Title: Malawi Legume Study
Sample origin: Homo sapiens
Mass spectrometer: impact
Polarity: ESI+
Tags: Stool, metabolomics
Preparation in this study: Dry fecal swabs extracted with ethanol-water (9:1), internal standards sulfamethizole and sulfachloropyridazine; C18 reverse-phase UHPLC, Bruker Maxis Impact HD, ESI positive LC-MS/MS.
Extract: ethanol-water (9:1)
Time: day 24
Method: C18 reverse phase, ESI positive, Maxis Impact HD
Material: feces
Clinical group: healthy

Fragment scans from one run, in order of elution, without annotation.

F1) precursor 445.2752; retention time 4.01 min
strong (>30%): 445.276
medium (5-30%): 80.946 118.037 131.088 173.048 177.056 197.071 220.961 271.015 291.065 296.870 353.118 359.272 394.021 395.302 410.970 424.384 442.712

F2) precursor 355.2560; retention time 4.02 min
strong (>30%): 81.071 97.067 107.076 123.082 133.101 135.115 149.133 171.116 177.131 185.136 199.154 245.157 253.162 254.201 287.891 302.015 335.077 353.215

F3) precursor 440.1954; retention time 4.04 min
strong (>30%): 177.055
medium (5-30%): 131.005 140.066 178.053 179.060 247.997 264.130 265.157 270.004 307.095 325.105 327.149 330.839 349.186 351.087 359.013 380.258 387.822

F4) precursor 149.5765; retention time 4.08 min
strong (>30%): 88.016 105.035 130.013 131.040 131.984 146.027

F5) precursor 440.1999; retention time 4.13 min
strong (>30%): 145.032 177.055
medium (5-30%): 89.106 117.032 145.106 146.034 151.074 177.016 273.116 291.140 294.115 297.142 307.111 310.084 325.109 351.074 404.226 426.391

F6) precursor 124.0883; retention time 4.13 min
strong (>30%): 124.088
medium (5-30%): 83.061 84.045
weak (<5%): 81.042 114.038

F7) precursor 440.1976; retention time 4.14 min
strong (>30%): 177.055
medium (5-30%): 145.029 178.059 308.069 325.113 351.089

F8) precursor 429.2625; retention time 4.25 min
strong (>30%): 429.266
medium (5-30%): 129.066 130.023 143.078 147.047 163.113 213.167 230.978 238.138 263.087 285.066 317.052 326.120 338.674 339.262 359.236 384.044 388.103

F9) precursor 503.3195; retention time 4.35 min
strong (>30%): 503.323
medium (5-30%): 135.109 149.069 175.136 197.013 273.102 292.169 303.056 318.983 321.063 331.234 334.929 352.196 354.696 426.109 439.047 450.976 501.359

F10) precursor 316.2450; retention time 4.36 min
strong (>30%): 85.028 149.058 150.066 316.248
medium (5-30%): 95.076 97.101 125.905 135.072 153.022 171.023 183.044 210.026 220.126 251.197 257.178 296.257 313.022 314.272

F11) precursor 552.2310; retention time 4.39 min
strong (>30%): 413.239 493.196 529.215 530.212
medium (5-30%): 149.133 269.109 395.221 396.229 406.093 414.237 431.244 449.263 494.201 511.057 511.204 512.209 531.221 533.206

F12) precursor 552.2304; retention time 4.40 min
strong (>30%): 529.216 530.218
medium (5-30%): 361.054 395.225 396.231 413.234 414.242 431.253 432.250 493.195 511.203 512.200 531.220 547.223
weak (<5%): 274.763 290.094 303.148 495.192

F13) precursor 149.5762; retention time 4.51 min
strong (>30%): 84.956 105.036 113.963 121.029 128.011 132.083 146.031 147.887

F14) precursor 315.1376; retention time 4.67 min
strong (>30%): 149.059
medium (5-30%): 85.027 105.033 107.007 150.061 171.120 180.106 184.109 184.208 211.168 222.045 224.055 251.014 255.163 268.009 285.159 285.955 296.266

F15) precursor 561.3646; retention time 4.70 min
strong (>30%): 147.118 157.076 159.031 159.119 171.121 274.906 290.009 299.257 367.336 368.332 379.300 383.342 430.739 471.266 484.588 486.884 495.240 520.065

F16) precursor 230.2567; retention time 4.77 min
strong (>30%): 97.991 119.995 140.008 168.032 171.067 194.070 210.898 213.242 218.032

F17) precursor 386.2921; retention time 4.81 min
strong (>30%): 386.294
medium (5-30%): 91.055 109.105 115.963 166.084 183.181 215.862 251.006 258.980 273.262 300.166 306.248 325.167 327.213 346.122 366.109 367.079 367.307

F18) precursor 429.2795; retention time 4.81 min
strong (>30%): 99.006 152.079 188.977 255.098 255.943 256.165 259.208 285.090 286.039 313.116 332.221 340.670 344.869 355.040 366.167 370.884 407.054 427.314

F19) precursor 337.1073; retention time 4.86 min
strong (>30%): 337.106
weak (<5%): 86.098 159.007 211.162 212.008 212.157 213.112 236.932 291.144 295.018 304.132 309.902 314.021 320.014 329.179 332.127 335.010 335.130

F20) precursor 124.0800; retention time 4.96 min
strong (>30%): 83.055 85.041 105.071

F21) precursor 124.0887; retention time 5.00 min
strong (>30%): 124.088
medium (5-30%): 83.056 84.045

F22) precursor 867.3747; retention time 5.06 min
strong (>30%): 453.168
medium (5-30%): 437.194 454.174 455.172 830.796
weak (<5%): 116.998 184.949 293.238 453.088 456.133 491.028 741.290

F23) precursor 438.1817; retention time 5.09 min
strong (>30%): 84.960 115.078 143.005 189.089 225.112 225.952 297.232 308.369 355.110 361.263 369.196 369.873 371.207 383.309 395.157 400.032 418.314 421.154

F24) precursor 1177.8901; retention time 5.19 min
strong (>30%): 357.281 785.596
medium (5-30%): 358.283 375.291 786.598

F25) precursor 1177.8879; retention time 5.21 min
strong (>30%): 357.280 785.594
medium (5-30%): 358.284 375.290 786.600
weak (<5%): 359.287 787.602

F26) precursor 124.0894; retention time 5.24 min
strong (>30%): 124.087
weak (<5%): 83.052 96.080 111.017 116.961

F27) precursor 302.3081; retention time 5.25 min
strong (>30%): 302.311
medium (5-30%): 109.103 110.074 147.036 147.063 173.136 185.003 188.077 244.110 247.093 249.178 263.996 275.943 285.173 287.118 298.691 300.285

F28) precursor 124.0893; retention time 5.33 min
strong (>30%): 124.087
medium (5-30%): 82.065
weak (<5%): 95.086 108.956

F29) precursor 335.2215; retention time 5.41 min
strong (>30%): 335.221
weak (<5%): 99.985 159.119 179.014 225.052 230.927 254.142 261.095 275.133 319.148 319.292 321.257 333.199

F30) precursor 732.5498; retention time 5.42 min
strong (>30%): 175.133 715.521 732.554
medium (5-30%): 137.057 149.020 175.115 176.135 184.076 213.032 291.214 469.348 499.886 561.367 580.669 635.345 640.458 718.557 725.798
